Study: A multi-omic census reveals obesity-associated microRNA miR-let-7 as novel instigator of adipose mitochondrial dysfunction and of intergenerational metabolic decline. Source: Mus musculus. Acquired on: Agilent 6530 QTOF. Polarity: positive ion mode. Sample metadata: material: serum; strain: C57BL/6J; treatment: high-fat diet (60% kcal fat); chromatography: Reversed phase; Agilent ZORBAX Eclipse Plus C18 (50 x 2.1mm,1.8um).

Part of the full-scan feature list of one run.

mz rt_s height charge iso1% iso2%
172.041 83 4.1e3 - - -
63.045 83 2.8e3 - - -
98.985 83 2.8e3 - - -
134.078 83 1.9e3 - - -
254.125 83 9.2e2 - - -
114.023 83 6.8e2 - - -
185.058 84 2.5e3 - - -
131.037 84 1.1e3 - - -
74.061 84 1.0e3 - - -
174.037 84 8.8e2 - - -
185.985 84 6.7e2 - - -
405.025 84 1.6e3 - - -
356.950 84 1.3e3 - - -
686.995 84 1.1e3 - - -
427.087 84 1.0e3 - - -
42.035 84 9.6e2 - - -
879.023 84 1.9e3 1 35 -
570.956 84 1.3e3 - - -
901.004 84 1.2e3 - - -
187.106 84 1.1e3 - - -
335.980 84 8.8e2 - - -
528.090 84 7.9e2 - - -
450.123 84 7.8e2 - - -
112.050 84 7.7e2 - - -
212.008 85 3.1e3 - - -
431.013 85 2.2e3 - - -
466.982 85 1.9e3 - - -
376.089 85 1.2e3 - - -
43.018 85 1.0e3 - - -
894.991 85 9.4e2 - - -
784.966 85 7.5e2 - - -
68.998 85 7.4e2 - - -
157.013 85 4.2e3 - - -
469.104 85 3.8e3 - - -
460.964 85 3.1e3 - - -
111.008 85 2.5e3 - - -
232.990 85 2.4e3 - - -
444.996 85 2.4e3 1 20 -
262.131 85 1.5e3 - - -
623.028 85 1.5e3 - - -
330.052 85 1.5e3 - - -
680.988 85 1.2e3 - - -
142.085 85 9.0e2 - - -
459.958 85 8.5e2 - - -
436.983 85 8.2e2 - - -
859.018 85 6.9e2 - - -
344.926 85 6.7e2 - - -
881.004 85 6.7e2 - - -
615.034 85 4.2e3 1 25 15
437.974 85 3.9e3 - - -
637.017 85 2.3e3 1 23 -
674.970 85 2.2e3 1 33 -
176.102 85 1.8e3 - - -
645.016 85 1.7e3 - - -
491.086 85 1.6e3 - - -
659.004 85 1.6e3 - - -
652.986 85 1.4e3 - - -
90.055 85 8.3e2 - - -
263.078 85 8.1e2 - - -
574.296 85 7.9e2 - - -
654.980 85 7.6e2 - - -
238.071 85 7.5e2 - - -
423.007 86 2.8e3 - - -
548.977 86 1.7e3 - - -
158.153 86 1.5e3 - - -
888.980 86 1.0e3 - - -
452.992 86 7.6e2 - - -
307.024 86 4.2e3 - - -
272.009 86 1.1e3 - - -
288.988 86 1.0e3 - - -
235.002 86 9.5e2 - - -
262.998 86 8.1e2 - - -
158.015 86 7.4e2 - - -
136.508 86 1.7e3 - - -
258.981 87 1.7e3 - - -
427.015 87 1.5e3 - - -
334.095 87 1.2e3 - - -
206.031 87 1.2e3 - - -
118.173 87 1.2e3 - - -
397.054 87 1.2e3 - - -
198.034 87 1.2e3 - - -
238.127 87 1.1e3 - - -
242.983 87 7.7e2 - - -
304.910 87 6.8e2 - - -
130.083 87 2.2e3 - - -
511.256 87 1.7e3 2 49 -
198.092 87 1.3e3 - - -
96.045 87 1.0e3 - - -
335.169 87 1.0e3 - - -
395.070 87 6.8e2 - - -
341.511 87 1.6e3 3 32 -
220.128 87 1.3e3 - - -
113.964 87 1.0e3 - - -
182.042 87 8.8e2 - - -
150.976 87 7.3e2 - - -
172.957 88 2.7e3 - - -
164.091 88 1.1e3 - - -
148.005 88 1.1e3 - - -
45.034 88 8.5e2 - - -
247.017 88 8.2e2 - - -
